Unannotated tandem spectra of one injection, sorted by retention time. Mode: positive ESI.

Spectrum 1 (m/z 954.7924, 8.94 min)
575.5032(20);577.5117(24);601.5159(50);625.5165(24);637.4822(24);663.4965(20);901.7229(38);903.7410(83);919.7347(100);936.7625(36)

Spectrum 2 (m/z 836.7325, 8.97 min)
184.0725(4);261.2213(7);523.4714(36);537.4492(5);545.4544(22);573.4915(17);783.6832(13);801.6959(100);836.7217(90)

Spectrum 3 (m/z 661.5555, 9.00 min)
367.3213(4);369.3489(27);381.3143(100);383.3249(8);626.6112(13);643.5563(7);661.5557(96)

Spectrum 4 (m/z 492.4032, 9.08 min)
102.1283(100);215.1768(5);251.0442(5);307.1099(21);363.1734(20);397.0602(5);419.2229(17);475.2986(43);492.4050(68)

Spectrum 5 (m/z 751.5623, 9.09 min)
88.1142(8);369.3517(7);370.3497(5);383.2195(3);585.4219(2);625.4565(7);646.6313(3);665.4846(5);733.5471(7);751.5598(100)

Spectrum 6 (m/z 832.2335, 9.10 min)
184.0710(8);281.0503(15);355.0657(20);429.0834(7);503.0964(6);523.4749(7);559.4313(6);773.5120(8);815.6731(9);832.2358(100)

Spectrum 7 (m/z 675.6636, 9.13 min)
360.3518(22);640.6264(100);675.6616(14)

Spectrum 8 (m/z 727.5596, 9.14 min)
341.2073(2);359.2186(5);518.4117(2);558.4385(3);559.4109(6);575.4448(2);598.4360(2);599.4402(12);709.5495(10);727.5610(100)

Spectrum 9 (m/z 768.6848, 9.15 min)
88.0775(1);88.1134(25);184.0740(2);369.3485(2);627.5214(1);686.5597(1);750.6268(1);768.6785(100)

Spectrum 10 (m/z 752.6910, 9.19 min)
88.1125(39);369.3500(6);735.5576(3);752.6861(100)

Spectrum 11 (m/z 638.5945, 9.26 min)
269.3085(22);339.2974(19);369.3593(21);370.3881(24);603.5353(32);603.6025(15);620.6193(18);620.6578(100);621.6282(15);636.6011(24)

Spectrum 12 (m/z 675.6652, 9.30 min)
360.3510(16);640.6260(100);675.6603(12)

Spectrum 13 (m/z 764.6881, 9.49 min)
102.1285(13);465.3930(7);467.4086(12);491.4095(9);493.4245(7);519.4400(7);521.4556(4);547.4712(9);575.4995(11);764.6830(100)

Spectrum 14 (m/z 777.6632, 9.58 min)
88.1133(18);479.4200(9);480.4105(20);503.4200(11);503.4871(8);504.4141(28);550.4871(6);575.4987(35);576.5015(100);759.7424(62)

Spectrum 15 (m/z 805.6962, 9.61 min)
59.0620(4);510.4671(4);622.4997(4);703.5547(7);745.6319(9);787.6782(10);787.7693(4);788.6441(5);788.6986(5);805.6999(100)

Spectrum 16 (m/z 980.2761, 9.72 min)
221.0848(2);281.0487(7);295.1016(2);341.0188(3);355.0707(5);415.0537(2);429.0866(9);503.1074(7);963.7274(17);980.2714(100)

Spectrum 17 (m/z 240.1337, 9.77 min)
85.0420(25);114.0318(5);127.0865(62);149.0205(5);164.0774(4);198.0789(3);198.0904(5);198.1220(4);223.1069(9);240.1345(100)

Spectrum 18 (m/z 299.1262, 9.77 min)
96.9511(16);130.9371(75);153.0169(9);180.9792(7);187.0016(100);243.0618(62);281.2432(6);299.1269(50)

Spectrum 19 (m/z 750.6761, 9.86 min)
88.1125(18);361.2794(1);369.3522(2);370.3491(1);494.4317(1);715.5847(2);715.6603(1);715.7009(1);750.6760(100)

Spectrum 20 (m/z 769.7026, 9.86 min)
468.4086(7);469.4136(9);470.4187(7);494.4258(6);495.4328(14);496.4343(12);524.4707(10);551.4873(7);580.5344(6);769.6984(100)

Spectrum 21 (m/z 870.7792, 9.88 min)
548.4750(18);549.4799(17);573.4861(100);574.4897(17);575.4971(52);576.5057(15);577.5104(20);597.4792(40);599.5006(55);853.7234(80)

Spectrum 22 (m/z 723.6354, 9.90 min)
59.0638(12);367.3339(3);369.3398(2);641.5168(8);705.7350(4);723.6328(100)

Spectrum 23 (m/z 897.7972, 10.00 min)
576.5044(8);597.4854(13);598.4886(29);599.5012(49);600.5042(100);601.5136(15);602.5182(33);603.5348(10);862.7342(6);880.7435(68)

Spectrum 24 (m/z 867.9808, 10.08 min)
88.1136(86);89.1188(25);549.4908(34);563.8039(64);564.8278(35);575.4893(23);578.5112(100);579.5351(68);580.5281(50);853.7054(57)

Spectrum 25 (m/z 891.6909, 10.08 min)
88.1133(27);575.4938(7);576.5061(9);577.5230(4);578.5218(15);592.5077(5);603.5394(20);604.5366(36);874.7515(3);891.6906(100)

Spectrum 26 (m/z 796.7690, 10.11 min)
495.4377(31);496.4450(48);497.4481(55);522.4604(76);523.4637(100);524.4749(33);525.4781(35);550.4899(50);551.4966(78);579.5252(44)

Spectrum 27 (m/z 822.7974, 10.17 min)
522.4590(19);523.4681(61);524.4755(60);525.4778(60);548.4750(59);549.4800(100);550.4876(18);551.4955(23);576.5037(41);577.5114(78)

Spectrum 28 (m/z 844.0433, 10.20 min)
184.0698(43);299.2573(32);313.2702(8);561.4844(100);577.5464(44);601.5065(22);826.8239(66)

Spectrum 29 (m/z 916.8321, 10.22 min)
88.1135(10);575.4988(2);577.5118(2);599.4976(2);601.5108(2);603.5317(6);605.5465(28);612.6021(1);899.7662(5);916.8223(100)

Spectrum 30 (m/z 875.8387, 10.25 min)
575.4991(58);576.5042(97);577.5115(80);578.5166(95);579.5234(25);580.5278(19);600.5049(26);601.5121(74);602.5171(100);858.7527(68)

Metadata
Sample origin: Homo sapiens
Study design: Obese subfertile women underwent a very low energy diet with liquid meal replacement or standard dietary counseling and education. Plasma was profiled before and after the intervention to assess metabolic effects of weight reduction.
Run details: material: plasma
Study: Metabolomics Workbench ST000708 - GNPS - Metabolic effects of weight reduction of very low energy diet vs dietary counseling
